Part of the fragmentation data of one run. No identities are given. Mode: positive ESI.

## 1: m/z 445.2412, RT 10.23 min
mass: 129.0351 135.0054 236.0632 341.1878 357.1871 379.1498 384.9634 399.2335 400.2402 427.3530 441.5293 443.1590 443.2897 443.3330 445.2407
Relative intensity: 6 6 5 14 6 5 6 24 5 4 5 5 37 27 100

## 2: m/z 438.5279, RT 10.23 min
mass: 87.0478 98.9852 100.9919 116.9921 177.1614 215.2516 227.1746 239.1479 241.9232 243.2879 258.0049 270.3210 275.1262 341.1280 371.1577 379.2341 383.0038 436.2346
Relative intensity: 24 100 52 43 25 41 41 24 34 27 27 22 25 41 20 28 30 35

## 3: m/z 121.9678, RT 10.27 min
mass: 121.9659 122.0688 122.0931
Relative intensity: 100 12 4

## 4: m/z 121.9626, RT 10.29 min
mass: 121.9183 121.9656 122.0936
Relative intensity: 2 100 7

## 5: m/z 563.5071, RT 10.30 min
mass: 91.0509 97.1003 140.1244 165.1262 207.1791 227.2046 263.2265 265.2570 271.2884 283.2805 284.2880 300.2916 327.3291 342.7202 382.8761 472.9919 515.3180 517.3547 560.3853 560.5212 561.3243 561.3993
Relative intensity: 4 10 7 4 4 7 17 7 4 7 5 5 6 5 5 5 15 4 25 7 100 7

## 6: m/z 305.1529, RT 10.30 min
mass: 87.9761 136.1139 161.0710 212.2390 262.1722 303.1341 303.2799 305.1548
Relative intensity: 7 9 4 10 6 13 6 100

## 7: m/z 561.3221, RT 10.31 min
mass: 87.0438 89.0622 140.0439 169.0485 175.1474 191.1870 263.2406 270.2832 282.2893 302.2836 411.2737 422.9657 435.0039 456.6684 469.3040 508.4920 515.3235 559.3791 559.5221 559.7411 561.3286
Relative intensity: 12 6 9 12 12 5 12 9 5 6 6 5 5 8 5 6 13 94 36 12 100

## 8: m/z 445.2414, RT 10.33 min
mass: 195.0643 239.0565 390.1867 399.2480 403.2856 411.7297 416.1852 442.3907 443.1808 443.3004 443.3355 445.2387
Relative intensity: 5 5 6 5 4 5 4 4 4 37 70 100

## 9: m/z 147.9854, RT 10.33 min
mass: 123.9638 133.9601
Relative intensity: 100 11

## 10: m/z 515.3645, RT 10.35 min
mass: 106.0897 146.0887 184.9735 210.1097 241.0019 284.2698 299.0556 347.0644 469.3093 470.3159 479.3302 497.3067 513.5024 515.3576
Relative intensity: 4 7 7 6 5 5 5 5 4 5 5 8 4 100

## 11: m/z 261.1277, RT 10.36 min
mass: 87.9793 90.9763 195.0979 220.0274 234.1616 245.1522 261.1294
Relative intensity: 9 12 6 6 5 5 100

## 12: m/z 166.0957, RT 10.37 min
mass: 124.0853 125.0632 125.0849 126.1028 166.0965
Relative intensity: 78 5 5 5 100

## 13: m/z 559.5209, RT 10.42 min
mass: 90.9758 98.9840 126.0659 143.0670 157.1205 203.1774 221.1131 226.9532 243.2589 257.0704 271.2796 283.2708 352.8976 511.9683 515.3164 556.3666 556.4484 556.5167 556.5531 557.3794 557.6343 559.5178
Relative intensity: 4 2 2 2 3 3 2 3 2 3 2 2 3 2 5 3 4 3 5 6 3 100

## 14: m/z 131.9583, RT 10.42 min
mass: 86.0961 121.9655
Relative intensity: 13 100

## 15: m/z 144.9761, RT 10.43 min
mass: 121.9660 131.9615
Relative intensity: 100 12

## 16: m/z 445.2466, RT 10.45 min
mass: 196.1063 215.9993 219.1366 227.0505 240.1519 241.2388 299.1464 327.1386 341.1914 399.2154 400.1108 400.2474 417.2477 439.5370 441.0805 442.3455 442.5120 443.2951 443.3348 443.3887
Relative intensity: 16 13 18 15 11 16 16 15 11 22 22 17 14 17 14 13 14 53 100 13

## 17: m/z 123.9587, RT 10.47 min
mass: 83.0612 111.8587 121.9757
Relative intensity: 100 53 48

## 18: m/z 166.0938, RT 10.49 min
mass: 84.0432 110.0834 124.0518 124.0862 125.0697 166.0957
Relative intensity: 7 3 5 100 4 81

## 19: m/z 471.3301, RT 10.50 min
mass: 147.0103 190.0181 307.0272 317.8850 331.1123 432.3433 454.3415 468.2625 468.4218 468.5328 469.3463 471.3298
Relative intensity: 5 4 5 7 5 4 5 5 5 16 7 100

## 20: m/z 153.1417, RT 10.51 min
mass: 96.0816 109.0784 111.0907 121.0774 123.9643 153.1387
Relative intensity: 9 8 8 6 9 100

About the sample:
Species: Homo sapiens
MS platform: maXis impact HD
Material: stool (fecal swab)
Extract: 90% ethanol-water
Method: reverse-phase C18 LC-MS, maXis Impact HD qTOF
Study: American Gut Phase 1 - Metabolomics
Tags: human, stool, fecal, metabolome
